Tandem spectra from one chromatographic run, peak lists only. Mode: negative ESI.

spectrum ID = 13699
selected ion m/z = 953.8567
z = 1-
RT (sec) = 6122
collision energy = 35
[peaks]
938.9649 | 100.0
700.6973 | 76.6
699.5558 | 25.9
938.2883 | 21.9
806.8359 | 1.6
936.5751 | 1.3
485.2602 | 1.3

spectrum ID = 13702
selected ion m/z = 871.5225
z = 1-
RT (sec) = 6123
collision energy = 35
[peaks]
707.5695 | 100.0
725.5537 | 67.5
827.5322 | 62.3
853.5039 | 22.1
835.6081 | 8.6
767.0305 | 7.9
561.6161 | 6.4
589.5821 | 6.3
689.3160 | 6.0
505.4236 | 6.0
789.3782 | 5.7
601.6706 | 5.7
529.4202 | 4.6
698.2457 | 3.7
819.3185 | 3.6
525.2432 | 3.4
462.3225 | 3.3
629.9576 | 3.1

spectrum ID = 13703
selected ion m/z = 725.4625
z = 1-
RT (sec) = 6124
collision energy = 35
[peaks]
579.3906 | 100.0
707.5532 | 33.2
706.5858 | 29.5
431.3696 | 24.8
664.6976 | 23.2
640.8400 | 13.9
678.8546 | 13.5
593.0252 | 12.3
285.2639 | 12.2
413.2422 | 8.6
621.4798 | 7.6
681.9377 | 7.4
680.7914 | 7.2
665.6602 | 6.4
666.4847 | 6.4
671.3589 | 6.3
667.5443 | 5.9
612.8681 | 5.8

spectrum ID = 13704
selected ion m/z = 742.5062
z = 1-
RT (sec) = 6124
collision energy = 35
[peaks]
412.3201 | 100.0
724.6384 | 10.0
697.7121 | 1.9
723.8196 | 1.7
374.2173 | 1.4
394.3674 | 1.3

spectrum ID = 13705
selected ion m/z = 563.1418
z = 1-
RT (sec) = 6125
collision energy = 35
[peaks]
269.0770 | 100.0
431.2121 | 20.8
545.5609 | 14.8
519.5763 | 13.4
311.1972 | 3.9
503.5770 | 3.1
443.1394 | 3.1
544.3918 | 2.8
413.2390 | 1.9
517.8724 | 1.7
501.4860 | 1.5
516.3804 | 1.4
491.7286 | 1.2
527.5869 | 1.2
518.6816 | 1.1
543.0523 | 1.1

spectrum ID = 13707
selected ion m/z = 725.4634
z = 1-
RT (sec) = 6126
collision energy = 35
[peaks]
579.4663 | 100.0
707.6002 | 36.1
706.6669 | 29.0
431.2751 | 14.6
285.3210 | 11.6
413.3266 | 9.8
311.2813 | 9.5
664.3153 | 8.0
681.6548 | 7.6
665.3752 | 7.6
641.1616 | 7.1
592.8831 | 6.8
639.6435 | 6.0
649.8959 | 5.2
688.6981 | 5.1
613.0430 | 4.3
367.1760 | 4.2
267.1895 | 4.1

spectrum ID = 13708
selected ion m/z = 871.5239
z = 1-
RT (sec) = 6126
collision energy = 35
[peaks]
707.4007 | 100.0
725.4301 | 67.5
827.4575 | 26.1
853.5142 | 10.1
852.8601 | 6.5
771.7056 | 4.9
466.7891 | 4.9
595.4113 | 4.4
783.5590 | 4.0
803.1292 | 3.9
505.3872 | 3.6
803.7796 | 3.3
835.4028 | 3.3
799.5379 | 3.1
682.8127 | 3.0
843.6935 | 3.0
708.0131 | 3.0
449.0193 | 2.8

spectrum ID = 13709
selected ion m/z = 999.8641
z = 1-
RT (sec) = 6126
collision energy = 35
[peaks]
957.8822 | 100.0
984.6067 | 40.6
914.5056 | 30.5
811.2267 | 29.7
983.6075 | 28.6
929.5953 | 21.2
974.0386 | 18.4
981.8002 | 15.5
759.5158 | 14.8
531.3325 | 14.1
333.1158 | 11.7
940.0144 | 10.4
901.7640 | 8.6
373.0177 | 7.9
831.3984 | 7.3
723.4232 | 5.5
843.5504 | 4.2

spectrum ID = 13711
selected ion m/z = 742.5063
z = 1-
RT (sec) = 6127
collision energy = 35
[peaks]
412.2241 | 100.0
724.4978 | 11.6
410.1926 | 1.2

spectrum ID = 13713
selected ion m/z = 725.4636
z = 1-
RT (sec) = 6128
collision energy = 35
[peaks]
579.4213 | 100.0
707.4855 | 28.6
580.4982 | 28.5
431.3860 | 18.3
413.2615 | 11.7
708.5021 | 8.9
681.6788 | 5.0
267.3024 | 3.9
639.7505 | 3.8
641.9820 | 3.5
561.4473 | 3.2
665.4055 | 3.1
414.3698 | 3.0
682.5774 | 2.9
666.6036 | 2.4
711.8788 | 2.4
689.4490 | 2.3
577.7474 | 2.2

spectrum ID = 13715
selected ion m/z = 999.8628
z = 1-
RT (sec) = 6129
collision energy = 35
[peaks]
983.8193 | 100.0
982.8218 | 33.8
913.4708 | 27.7
378.3923 | 12.5
939.9447 | 12.0
783.2515 | 11.1
915.5577 | 9.9
993.8076 | 9.0
477.4191 | 8.7
941.4688 | 7.0
911.3818 | 5.1
947.4209 | 5.1
952.7607 | 5.1
929.5054 | 4.7
965.3447 | 4.3
649.6797 | 3.9
852.1840 | 3.9

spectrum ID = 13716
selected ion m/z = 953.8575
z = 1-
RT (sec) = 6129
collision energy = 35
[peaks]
937.8139 | 100.0
699.7147 | 73.1
699.0226 | 4.8
909.6025 | 1.5

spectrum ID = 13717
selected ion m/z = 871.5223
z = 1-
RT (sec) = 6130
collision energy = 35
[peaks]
707.3665 | 100.0
725.5773 | 81.0
827.4679 | 24.0
853.7077 | 7.3
561.4963 | 7.1
852.7717 | 6.1
691.3491 | 4.9
742.5530 | 4.4
481.2798 | 4.2
682.3228 | 4.0
625.5964 | 3.4
708.1183 | 3.3
834.8027 | 3.2
293.0372 | 3.2
839.4410 | 3.0
431.1301 | 2.9
690.7188 | 2.9
746.5276 | 2.7

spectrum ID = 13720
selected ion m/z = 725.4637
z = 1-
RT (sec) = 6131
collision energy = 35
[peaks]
579.4127 | 100.0
580.5010 | 40.1
707.5064 | 32.2
431.3906 | 23.3
708.5955 | 11.2
285.3281 | 11.1
639.4246 | 8.0
665.6967 | 7.6
267.2409 | 5.9
311.1940 | 5.9
663.8273 | 5.6
689.5734 | 4.8
711.5156 | 4.0
637.6550 | 3.9
681.4405 | 3.8
414.2734 | 3.7
413.3013 | 3.6
640.5853 | 3.4

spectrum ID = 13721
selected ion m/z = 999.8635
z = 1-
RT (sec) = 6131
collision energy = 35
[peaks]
983.4365 | 100.0
984.3889 | 39.1
885.1313 | 32.4
408.4569 | 19.6
965.8010 | 18.3
563.5734 | 16.8
863.8447 | 14.0
830.8229 | 13.4
701.4003 | 11.4
818.0758 | 10.9
831.7877 | 8.8
979.7498 | 8.2
873.5750 | 8.2
893.5253 | 6.9
958.0647 | 6.9
787.7664 | 6.9
857.8101 | 6.9
890.9126 | 6.3

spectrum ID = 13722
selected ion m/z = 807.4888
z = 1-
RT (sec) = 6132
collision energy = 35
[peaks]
789.6942 | 100.0
788.7975 | 38.3
761.6197 | 32.7
748.9708 | 23.5
762.8480 | 19.9
760.4882 | 18.5
788.1859 | 17.1
744.8621 | 14.3
771.2379 | 13.9
763.6551 | 13.3
729.7078 | 13.2
777.7730 | 12.5
690.5801 | 12.4
746.6519 | 11.6
717.6660 | 11.2
745.7170 | 10.0
579.5535 | 9.6
705.7051 | 9.3

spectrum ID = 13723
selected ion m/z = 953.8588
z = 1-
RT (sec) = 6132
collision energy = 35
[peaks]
937.9150 | 100.0
699.6616 | 97.1

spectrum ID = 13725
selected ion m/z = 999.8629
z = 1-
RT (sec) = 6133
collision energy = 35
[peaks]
982.5522 | 100.0
981.5342 | 84.3
912.9209 | 17.8
963.3193 | 12.9
746.3887 | 12.8
802.1323 | 11.7
647.7972 | 10.9
743.6247 | 9.7
836.1290 | 8.6
784.7919 | 8.5
911.5221 | 7.0
713.4608 | 6.6
410.9234 | 6.3
669.5161 | 4.6
341.1313 | 4.6
757.6080 | 4.2
955.6241 | 4.2
855.5547 | 3.9

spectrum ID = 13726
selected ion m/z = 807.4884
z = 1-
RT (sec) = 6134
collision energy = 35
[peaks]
789.6723 | 100.0
788.6546 | 82.4
761.1462 | 63.5
747.1293 | 38.5
748.8157 | 21.3
464.7147 | 20.2
747.9177 | 18.8
637.3200 | 18.2
277.2305 | 17.9
749.5399 | 17.8
665.4736 | 16.9
708.2886 | 16.1
655.0986 | 14.1
760.2689 | 13.8
762.6649 | 13.8
763.7398 | 12.9
745.5892 | 12.4
723.1403 | 10.9

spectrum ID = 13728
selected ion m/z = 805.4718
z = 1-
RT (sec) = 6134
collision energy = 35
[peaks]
759.4284 | 100.0
787.6682 | 59.2
786.7464 | 34.7
761.5696 | 24.0
758.4978 | 17.6
760.3897 | 13.4
747.6060 | 11.9
743.5486 | 9.7
745.3869 | 8.6
731.4853 | 7.6
776.1104 | 7.3
769.7062 | 7.1
605.1777 | 6.4
663.7986 | 5.7
649.5127 | 5.6
742.7338 | 4.9
773.5897 | 4.9
589.6776 | 4.5

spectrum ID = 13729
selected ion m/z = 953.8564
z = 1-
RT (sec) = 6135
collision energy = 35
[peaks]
937.8794 | 100.0
699.6135 | 87.4
449.5277 | 1.3
909.6720 | 1.2
806.5797 | 1.1

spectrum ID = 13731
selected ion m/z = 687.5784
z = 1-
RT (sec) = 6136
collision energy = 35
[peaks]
641.6967 | 100.0
669.6354 | 2.5
671.6161 | 2.2
643.6210 | 2.0
668.6486 | 2.0
627.4833 | 1.7
642.9877 | 1.4
604.5329 | 1.2
433.4514 | 1.1
471.3611 | 1.0

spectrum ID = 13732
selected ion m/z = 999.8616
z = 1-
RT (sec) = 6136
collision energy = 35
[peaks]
981.5319 | 100.0
982.4458 | 38.5
915.4540 | 21.8
897.7048 | 14.5
520.5596 | 8.4
935.8650 | 7.7
924.3745 | 7.4
465.2871 | 6.6
786.1443 | 5.7
954.0454 | 5.5
920.1956 | 4.9
563.1567 | 4.1
852.5614 | 4.1
815.3536 | 3.0
799.3143 | 3.0
729.1190 | 3.0

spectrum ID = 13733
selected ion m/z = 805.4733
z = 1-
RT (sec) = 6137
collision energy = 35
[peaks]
759.4399 | 100.0
787.6786 | 57.4
786.8046 | 24.7
760.9332 | 19.6
761.8302 | 13.4
758.4158 | 12.1
745.7869 | 9.1
769.5234 | 8.9
701.4821 | 8.4
742.7244 | 8.2
745.0338 | 6.6
717.5772 | 6.6
591.5223 | 6.0
746.9553 | 6.0
577.6435 | 5.7
784.8787 | 5.3
773.4313 | 5.2
747.7432 | 4.9

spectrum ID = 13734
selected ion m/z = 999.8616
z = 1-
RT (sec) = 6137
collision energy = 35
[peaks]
982.5844 | 100.0
983.5385 | 42.1
938.6644 | 31.8
957.6550 | 18.7
777.2554 | 7.9
684.5011 | 6.8
830.8553 | 6.8
806.2634 | 6.1
907.3009 | 6.1
751.8723 | 5.8
730.2281 | 4.6
714.6152 | 2.8

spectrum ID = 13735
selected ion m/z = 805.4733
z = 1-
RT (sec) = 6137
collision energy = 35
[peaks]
789.7236 | 100.0
788.8789 | 82.8
761.1634 | 46.3
763.4501 | 45.2
744.7947 | 29.0
747.3630 | 21.9
663.4853 | 19.7
746.0753 | 19.3
762.0056 | 18.8
513.1962 | 14.9
575.6777 | 12.8
787.0325 | 12.0
619.9828 | 11.8
779.7012 | 10.3
717.5650 | 9.6
749.8504 | 9.6
771.3967 | 9.6
703.8574 | 8.7

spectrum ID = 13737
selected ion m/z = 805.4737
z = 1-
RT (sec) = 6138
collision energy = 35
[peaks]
759.6100 | 100.0
758.9869 | 63.9
787.8717 | 57.8
787.0750 | 35.4
761.7214 | 26.8
745.6364 | 24.7
747.9375 | 17.2
730.5176 | 15.0
743.3651 | 14.6
760.5928 | 14.0
744.2532 | 11.7
757.9070 | 9.4
763.7462 | 7.1
768.6896 | 7.0
769.6266 | 5.8
731.3856 | 5.6
699.2676 | 5.6
619.3443 | 4.8

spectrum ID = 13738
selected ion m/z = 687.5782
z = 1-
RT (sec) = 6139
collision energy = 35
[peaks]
641.6961 | 100.0
669.5815 | 5.4
643.0724 | 5.4
671.7003 | 2.7
651.6072 | 1.9
627.7391 | 1.3
505.6807 | 1.1

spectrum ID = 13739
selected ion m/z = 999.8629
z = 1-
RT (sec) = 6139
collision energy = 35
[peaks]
981.4983 | 100.0
982.4858 | 93.8
984.9797 | 38.7
781.6694 | 19.1
409.6798 | 17.0
849.8010 | 13.7
851.4008 | 12.3
939.7426 | 11.6
655.4191 | 10.1
963.7922 | 10.0
873.8774 | 9.0
984.2068 | 8.4
768.8004 | 7.3
667.2650 | 6.8
597.1631 | 6.3

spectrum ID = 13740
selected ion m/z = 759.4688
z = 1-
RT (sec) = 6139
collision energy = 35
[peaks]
291.2789 | 100.0
509.2348 | 29.8
527.2774 | 28.5
249.2449 | 16.6
712.5001 | 11.6
713.5490 | 6.6
715.7721 | 5.3
741.5938 | 5.1
413.2808 | 4.4
759.4716 | 4.2
714.5847 | 4.2
523.4688 | 3.1
273.2787 | 2.8
485.1530 | 2.8
253.0813 | 2.6
674.8762 | 2.3
427.3996 | 1.9
655.0944 | 1.8

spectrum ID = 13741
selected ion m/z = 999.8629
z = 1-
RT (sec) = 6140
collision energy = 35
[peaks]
956.9376 | 100.0
982.7842 | 98.7
536.4070 | 34.0
954.7964 | 33.3
906.1003 | 29.0
981.0435 | 27.3
983.5404 | 26.5
984.1659 | 23.6
846.7275 | 23.3
744.4204 | 20.7
942.7900 | 20.5
901.0262 | 16.8
996.0891 | 15.2
984.8292 | 10.6
745.3182 | 9.8
774.4550 | 9.8
700.2161 | 9.0
923.5836 | 7.5

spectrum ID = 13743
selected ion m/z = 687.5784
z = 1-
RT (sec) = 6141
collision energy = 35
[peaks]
641.6176 | 100.0
643.6146 | 2.4
669.4928 | 1.9
649.4503 | 1.9
642.8017 | 1.7
619.2175 | 1.6
659.5360 | 1.6
646.5596 | 1.0
603.4884 | 1.0

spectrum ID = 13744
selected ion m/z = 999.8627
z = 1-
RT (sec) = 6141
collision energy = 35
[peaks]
982.4900 | 100.0
983.5652 | 48.5
680.8177 | 11.9
599.9006 | 10.1
550.5820 | 8.2
798.4995 | 7.6
781.1089 | 6.4
955.5529 | 5.6
941.1089 | 5.4
630.9552 | 4.9
925.7708 | 4.7
614.5919 | 4.4
979.8424 | 4.4
668.4458 | 4.4
469.4616 | 4.4
939.1475 | 4.0
984.2687 | 3.7
746.0070 | 2.9

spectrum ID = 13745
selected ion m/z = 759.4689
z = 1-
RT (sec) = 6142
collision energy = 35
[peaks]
291.3231 | 100.0
527.1912 | 30.9
509.3174 | 30.5
249.2305 | 19.2
712.5850 | 11.7
713.4890 | 9.6
715.6223 | 8.9
674.9789 | 5.7
740.9935 | 5.5
273.2615 | 5.0
413.2335 | 4.8
523.6168 | 4.1
702.7172 | 3.1
714.6263 | 3.0
253.0724 | 2.9
671.6822 | 2.2
741.7011 | 2.1
701.6575 | 2.0

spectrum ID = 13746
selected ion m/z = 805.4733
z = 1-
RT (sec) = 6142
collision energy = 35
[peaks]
787.7245 | 100.0
760.3295 | 76.5
761.6329 | 54.8
788.8252 | 33.0
743.5200 | 28.9
762.6495 | 23.7
745.6406 | 14.7
747.8890 | 14.6
759.6122 | 10.9
731.8476 | 9.9
776.6421 | 9.6
769.7851 | 9.5
719.1549 | 9.5
707.5815 | 9.1
713.7230 | 9.0
746.7594 | 7.5
705.3574 | 7.4
758.7292 | 7.0

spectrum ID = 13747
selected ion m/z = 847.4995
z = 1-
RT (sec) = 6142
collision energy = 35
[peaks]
701.4630 | 100.0
683.4913 | 7.6
829.1949 | 2.9
829.8942 | 2.8
785.7402 | 1.4
789.6695 | 1.3

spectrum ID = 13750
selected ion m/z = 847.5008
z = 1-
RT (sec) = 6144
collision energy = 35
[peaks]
701.5596 | 100.0
683.5414 | 7.7
829.5983 | 5.8
785.6235 | 1.9
828.6368 | 1.6
555.5698 | 1.4
787.6851 | 1.4

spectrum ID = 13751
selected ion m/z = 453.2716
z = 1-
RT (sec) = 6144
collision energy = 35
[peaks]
407.4344 | 100.0
435.3821 | 38.6
391.4571 | 20.7
409.3974 | 8.0
395.3478 | 7.7
434.4875 | 5.8
408.6586 | 5.1
417.3477 | 3.2
390.8513 | 2.9
379.2495 | 2.5
365.0898 | 1.6
423.3463 | 1.5
425.3417 | 1.3
339.1579 | 1.1
311.3803 | 1.0

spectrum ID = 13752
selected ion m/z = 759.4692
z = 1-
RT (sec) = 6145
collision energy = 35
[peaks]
291.2825 | 100.0
509.2257 | 36.0
527.2425 | 28.3
713.5273 | 27.1
249.1421 | 24.5
712.3737 | 15.5
715.6339 | 12.8
714.6750 | 12.4
741.5780 | 8.2
695.4448 | 6.6
702.6978 | 6.0
654.9337 | 5.9
505.3044 | 5.5
740.9538 | 4.8
523.4207 | 4.5
701.7385 | 4.2
461.3489 | 3.7
691.5513 | 3.7

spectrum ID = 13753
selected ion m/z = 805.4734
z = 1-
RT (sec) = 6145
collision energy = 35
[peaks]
787.7516 | 100.0
760.1479 | 72.6
788.8333 | 46.1
762.7270 | 29.8
761.6432 | 22.6
745.8939 | 20.5
747.5992 | 19.3
743.8672 | 15.5
770.5458 | 12.8
746.7313 | 9.8
718.3765 | 8.3
591.4350 | 7.1
722.6464 | 6.5
697.8834 | 5.7
675.7943 | 5.7
487.3038 | 5.3
592.8815 | 5.3
715.9075 | 5.1

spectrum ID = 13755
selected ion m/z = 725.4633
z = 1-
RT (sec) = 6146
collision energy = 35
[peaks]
579.4573 | 100.0
707.5121 | 36.3
706.5711 | 28.1
641.0731 | 24.3
431.3620 | 14.1
704.9118 | 11.0
667.6161 | 9.0
665.6049 | 8.3
613.0636 | 8.0
285.2461 | 7.8
311.2977 | 7.7
592.9973 | 7.6
650.7422 | 5.9
678.0211 | 5.5
392.8831 | 5.3
681.6209 | 4.7
575.1450 | 4.7
689.4349 | 4.5

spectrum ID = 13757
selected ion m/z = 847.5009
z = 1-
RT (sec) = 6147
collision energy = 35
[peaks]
701.4766 | 100.0
683.5227 | 7.6
829.7557 | 4.4
828.8522 | 2.0
803.7632 | 1.6
555.5234 | 1.3
787.8500 | 1.0
788.9816 | 1.0

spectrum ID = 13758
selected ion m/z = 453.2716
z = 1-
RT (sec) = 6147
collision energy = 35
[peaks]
407.3435 | 100.0
435.5348 | 31.6
434.7390 | 9.8
409.4284 | 9.6
395.4309 | 9.2
393.4359 | 4.6
417.3664 | 2.4
390.8496 | 2.2
351.2464 | 2.0
379.3648 | 1.3

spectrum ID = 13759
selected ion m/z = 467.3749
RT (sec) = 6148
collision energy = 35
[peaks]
449.3589 | 100.0
405.4623 | 26.3
450.3318 | 13.3
421.4075 | 12.4
431.4066 | 10.8
423.5141 | 6.6
451.3018 | 2.0
407.4428 | 1.8
409.4433 | 1.7
379.4632 | 1.3

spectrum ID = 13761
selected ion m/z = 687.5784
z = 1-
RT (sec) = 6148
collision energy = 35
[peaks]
642.8539 | 100.0
642.2117 | 46.0
644.8221 | 7.6
670.3923 | 7.2
627.4545 | 3.7
620.2576 | 3.0
671.5620 | 2.9
644.0076 | 2.8
669.3679 | 2.7
356.8833 | 2.5
672.9188 | 2.5
270.1266 | 1.9
584.5438 | 1.8
466.4191 | 1.8
435.7791 | 1.7
538.8677 | 1.6
543.1783 | 1.5
630.4459 | 1.4

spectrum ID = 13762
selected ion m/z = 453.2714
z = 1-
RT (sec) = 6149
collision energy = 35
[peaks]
407.3060 | 100.0
391.4503 | 34.7
409.3809 | 14.8
434.8428 | 9.8
395.4156 | 7.2
408.4102 | 4.8
393.3815 | 3.8
417.4158 | 2.8
381.3352 | 2.4
339.3776 | 2.1
411.2850 | 1.9
351.3463 | 1.8
337.1938 | 1.3
425.3601 | 1.2
313.2169 | 1.2
379.3672 | 1.1
423.3062 | 1.1
367.2515 | 1.0

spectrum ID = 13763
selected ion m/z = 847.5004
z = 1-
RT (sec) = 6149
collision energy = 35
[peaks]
702.4299 | 100.0
701.5109 | 39.1
684.5543 | 7.8
829.7151 | 7.3
830.4920 | 3.0
683.3560 | 1.9
556.4556 | 1.5
787.6985 | 1.4
555.5374 | 1.4
785.8770 | 1.3
803.7011 | 1.3
801.7444 | 1.2
789.8732 | 1.2

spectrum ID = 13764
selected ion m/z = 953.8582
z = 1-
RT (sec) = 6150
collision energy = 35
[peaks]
938.9936 | 100.0
700.5864 | 54.9
699.7906 | 28.8
938.2690 | 15.2
895.5663 | 1.0

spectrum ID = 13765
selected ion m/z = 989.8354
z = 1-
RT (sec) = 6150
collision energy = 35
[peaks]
931.6769 | 100.0
970.9292 | 85.6
952.9441 | 78.9
971.9791 | 75.6
929.7688 | 66.6
597.2239 | 58.3
927.6971 | 39.3
793.6716 | 36.6
601.2637 | 27.0
705.8044 | 21.5
947.7014 | 16.1
815.6329 | 14.8
447.2418 | 10.7

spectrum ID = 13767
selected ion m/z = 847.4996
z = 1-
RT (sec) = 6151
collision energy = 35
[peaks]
702.5150 | 100.0
701.6685 | 63.7
684.5151 | 10.2
829.9614 | 5.5
683.4648 | 3.6
803.6326 | 2.1
830.8975 | 1.7
556.6179 | 1.5
804.7684 | 1.4
555.4459 | 1.1
789.8793 | 1.1
785.9869 | 1.0
787.8990 | 1.0

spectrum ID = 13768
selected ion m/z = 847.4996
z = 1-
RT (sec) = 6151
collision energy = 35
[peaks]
703.5402 | 100.0
702.4802 | 60.3
803.3005 | 13.0
701.5070 | 11.3
831.5898 | 10.5
685.5272 | 9.9
830.7710 | 7.4
833.4327 | 5.6
684.6285 | 5.1
289.2016 | 4.5
789.8627 | 4.2
683.9103 | 4.0
791.1304 | 3.4
804.4897 | 3.3
605.6572 | 3.2
595.4481 | 3.2
277.2986 | 2.7
805.5814 | 2.7

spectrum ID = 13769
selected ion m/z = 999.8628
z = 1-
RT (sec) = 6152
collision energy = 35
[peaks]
983.9640 | 100.0
957.7146 | 41.3
985.1086 | 21.7
799.9440 | 14.4
956.2719 | 12.0
816.7750 | 9.4
831.7705 | 8.7
747.4647 | 8.7
489.8059 | 7.8
507.4490 | 6.6
879.3250 | 6.0
921.9988 | 5.6
634.2346 | 5.3
748.8450 | 4.9
993.8917 | 4.9
707.1578 | 4.2

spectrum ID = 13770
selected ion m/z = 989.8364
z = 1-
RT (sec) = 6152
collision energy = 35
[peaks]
972.0697 | 100.0
617.6179 | 60.0
983.0991 | 53.1
865.4675 | 37.6
987.3567 | 31.5
392.1927 | 31.2
743.8891 | 31.2
869.5515 | 23.7
691.6426 | 22.1
973.9868 | 21.1
589.6893 | 20.2
985.9362 | 19.3
931.4561 | 18.3
884.1656 | 17.7
928.0529 | 17.3
929.8068 | 16.8
722.0417 | 16.4
501.4601 | 14.6

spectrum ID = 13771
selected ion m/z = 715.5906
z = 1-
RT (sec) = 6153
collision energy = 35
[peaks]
699.6840 | 100.0
461.3725 | 43.2
697.6137 | 3.0
669.7538 | 1.6

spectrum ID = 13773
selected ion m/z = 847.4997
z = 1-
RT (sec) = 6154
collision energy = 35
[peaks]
702.4951 | 100.0
701.6407 | 89.6
684.5433 | 8.6
829.6004 | 4.4
683.2896 | 3.8
830.5406 | 3.1
555.4523 | 1.6
556.3822 | 1.2
803.1927 | 1.2
790.8155 | 1.0

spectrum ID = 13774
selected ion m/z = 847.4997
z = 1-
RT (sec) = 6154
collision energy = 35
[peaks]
703.4597 | 100.0
702.5242 | 76.6
701.4774 | 17.8
803.4847 | 10.0
831.1922 | 7.9
789.5068 | 7.0
785.3362 | 6.9
833.4965 | 6.1
684.2717 | 5.3
685.5243 | 5.3
289.1131 | 4.3
277.3378 | 4.3
831.8991 | 4.3
786.8848 | 4.0
525.1766 | 3.8
802.7580 | 3.6
683.4348 | 2.7
804.9056 | 2.6

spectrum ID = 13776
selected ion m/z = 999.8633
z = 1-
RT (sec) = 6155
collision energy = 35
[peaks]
983.7993 | 100.0
941.4231 | 79.6
656.9541 | 75.1
655.4771 | 51.4
957.5417 | 44.5
953.6876 | 43.8
955.3948 | 42.2
929.6517 | 31.6
958.8851 | 31.6
373.3159 | 29.2
984.4624 | 27.8
827.7848 | 22.2
946.1725 | 15.3
587.7469 | 15.1
913.7281 | 14.0
748.6270 | 13.9
725.6401 | 11.6
966.2344 | 9.3

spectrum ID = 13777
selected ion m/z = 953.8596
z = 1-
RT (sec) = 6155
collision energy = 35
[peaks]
937.8452 | 100.0
699.5722 | 83.9
936.4628 | 2.0
938.6602 | 1.6
892.0051 | 1.0

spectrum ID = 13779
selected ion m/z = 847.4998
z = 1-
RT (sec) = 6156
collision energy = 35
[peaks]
703.5602 | 100.0
702.5270 | 56.4
831.5893 | 12.4
701.6365 | 11.9
803.4299 | 11.6
830.7285 | 11.4
289.2197 | 8.1
685.4780 | 7.3
833.3741 | 6.0
277.2019 | 5.3
785.1290 | 3.6
684.6064 | 3.4
805.7324 | 3.2
788.9856 | 3.1
804.9965 | 2.8
791.4703 | 2.5
745.5662 | 2.4
307.3192 | 1.8

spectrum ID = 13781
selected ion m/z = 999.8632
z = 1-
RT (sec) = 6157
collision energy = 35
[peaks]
983.9739 | 100.0
983.3615 | 57.6
701.6333 | 33.1
871.9470 | 29.6
974.7291 | 27.0
965.3956 | 21.6
985.7490 | 21.4
565.3264 | 20.2
842.1976 | 20.2
576.1775 | 15.5
893.7526 | 13.0
895.9877 | 12.4
895.2953 | 11.3
967.8389 | 10.3
941.5629 | 9.9
533.8909 | 8.3
711.8967 | 8.2
764.1658 | 6.8

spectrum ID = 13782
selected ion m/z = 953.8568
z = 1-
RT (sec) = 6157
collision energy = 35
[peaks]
937.8654 | 100.0
699.5637 | 81.5
937.2050 | 6.5
917.5447 | 1.3
935.6556 | 1.2
934.1722 | 1.1

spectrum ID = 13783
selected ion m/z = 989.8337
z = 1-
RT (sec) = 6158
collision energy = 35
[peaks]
955.5884 | 100.0
891.9103 | 68.9
929.6198 | 58.6
971.9086 | 44.6
817.9528 | 39.0
668.6152 | 36.7
915.8607 | 35.7
954.2861 | 34.4
943.8873 | 31.4
843.3711 | 27.5
887.2554 | 26.5
735.9916 | 23.1
852.8673 | 20.6
887.9321 | 12.6
803.9369 | 12.6
340.2694 | 11.4
656.5905 | 11.4
961.6714 | 9.1

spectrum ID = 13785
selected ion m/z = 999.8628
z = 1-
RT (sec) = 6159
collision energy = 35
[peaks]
982.4956 | 100.0
981.4954 | 56.8
955.6948 | 28.5
911.7128 | 14.0
676.1765 | 13.2
773.6040 | 11.3
605.7749 | 10.0
613.0597 | 8.2
751.0408 | 6.3
941.7458 | 4.5
953.7848 | 4.0

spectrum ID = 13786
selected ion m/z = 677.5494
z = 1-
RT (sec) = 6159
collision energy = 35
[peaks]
659.7029 | 100.0
615.6501 | 42.8
633.6633 | 34.1
659.0519 | 31.5
641.4741 | 20.2
631.6265 | 19.3
617.5338 | 17.0
613.0995 | 14.6
632.6854 | 13.8
593.3525 | 10.6
573.2099 | 10.0
619.6169 | 9.0
589.4781 | 6.4
577.4837 | 5.0
597.5717 | 5.0
565.5048 | 4.3
605.8300 | 4.0
591.3644 | 3.8

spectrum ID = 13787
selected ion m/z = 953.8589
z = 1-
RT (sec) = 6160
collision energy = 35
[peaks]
937.8680 | 100.0
699.5947 | 74.6
935.7078 | 2.3

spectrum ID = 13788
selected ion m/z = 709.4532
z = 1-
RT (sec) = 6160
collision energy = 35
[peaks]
690.6129 | 100.0
691.6241 | 95.3
211.2022 | 92.2
447.2236 | 65.8
429.1801 | 55.8
665.5547 | 35.5
515.1687 | 25.6
653.2175 | 24.8
649.0484 | 21.1
664.6199 | 20.7
649.7625 | 16.6
253.1405 | 15.6
452.1538 | 14.4
646.3893 | 13.6
387.4105 | 13.3
647.6443 | 13.3
673.5313 | 12.9
445.5233 | 12.1

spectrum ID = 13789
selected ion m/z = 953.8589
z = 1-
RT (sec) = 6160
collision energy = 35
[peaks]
938.8869 | 100.0
700.6895 | 60.1
699.5984 | 20.1
936.6108 | 2.2
508.3806 | 1.5
864.8823 | 1.2

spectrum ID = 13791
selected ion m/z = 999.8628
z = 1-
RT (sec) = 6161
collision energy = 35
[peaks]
981.6045 | 100.0
982.6337 | 79.3
608.7554 | 37.5
851.4174 | 24.8
645.7033 | 24.2
741.1582 | 24.0
898.0938 | 18.3
490.4402 | 15.9
955.4896 | 15.9
983.9369 | 13.2
792.2062 | 11.8
931.7025 | 11.7
725.9144 | 9.7
525.3445 | 8.3
656.8793 | 7.6
728.2293 | 7.0

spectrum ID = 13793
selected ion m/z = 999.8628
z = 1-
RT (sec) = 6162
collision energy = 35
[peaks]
982.5229 | 100.0
983.6594 | 58.3
956.9485 | 30.5
920.9774 | 27.0
964.3540 | 18.6
670.5417 | 17.8
912.7390 | 16.6
914.8716 | 15.9
938.0781 | 15.9
857.5099 | 13.9
625.2607 | 13.3
939.8492 | 12.6
952.9663 | 12.6
909.0409 | 11.9
596.4449 | 11.9
557.6276 | 10.6
940.6108 | 9.3
934.7858 | 9.3

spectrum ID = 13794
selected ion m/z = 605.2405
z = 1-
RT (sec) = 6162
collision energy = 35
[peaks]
529.2646 | 100.0
573.0172 | 26.8
269.1271 | 7.6
563.2388 | 6.5
545.3125 | 5.4
561.5700 | 3.8
587.3220 | 3.3
473.2088 | 2.7
543.6064 | 1.1

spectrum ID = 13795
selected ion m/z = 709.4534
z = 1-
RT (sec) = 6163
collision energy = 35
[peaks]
279.3093 | 100.0
690.6194 | 60.5
691.5197 | 51.6
211.1249 | 51.5
447.2672 | 48.8
429.2797 | 46.2
647.5538 | 17.7
649.5774 | 13.4
515.2371 | 12.4
665.6529 | 11.5
650.7087 | 11.3
635.4970 | 10.6
445.5180 | 10.2
664.6352 | 10.0
563.5645 | 8.1
662.5567 | 7.6
453.2396 | 7.0
673.6484 | 6.7

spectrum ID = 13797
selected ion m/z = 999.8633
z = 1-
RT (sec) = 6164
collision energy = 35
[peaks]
981.5059 | 100.0
982.5999 | 83.8
955.1251 | 24.5
955.9829 | 23.8
852.6903 | 16.9
993.4148 | 11.6
615.1544 | 5.2
633.6201 | 4.4
911.8009 | 4.0
769.9680 | 2.4

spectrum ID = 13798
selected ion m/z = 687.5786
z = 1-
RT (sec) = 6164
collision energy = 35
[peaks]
641.6126 | 100.0
669.4910 | 4.0
643.3707 | 2.8
666.9320 | 1.2
642.4643 | 1.2
461.5526 | 1.1
619.1153 | 1.0

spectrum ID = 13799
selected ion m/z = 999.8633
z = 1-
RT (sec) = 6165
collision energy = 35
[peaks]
982.6289 | 100.0
983.5579 | 34.5
305.2389 | 32.8
964.7675 | 30.6
704.5535 | 28.7
609.3381 | 27.5
783.7280 | 25.0
748.7310 | 16.4
934.9177 | 15.2
985.7588 | 15.2
854.7777 | 15.0
818.5094 | 10.0

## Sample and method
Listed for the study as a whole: Petroselinum crispum, blank sample
Mass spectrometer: LTQ-FT (Thermo Fisher Scientific)
Sample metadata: cultivar: Paramount; tissue: shoot; treatment: greenhouse grown; organism: Petroselinum crispum
Project: LC-MS analysis of parsley
Repository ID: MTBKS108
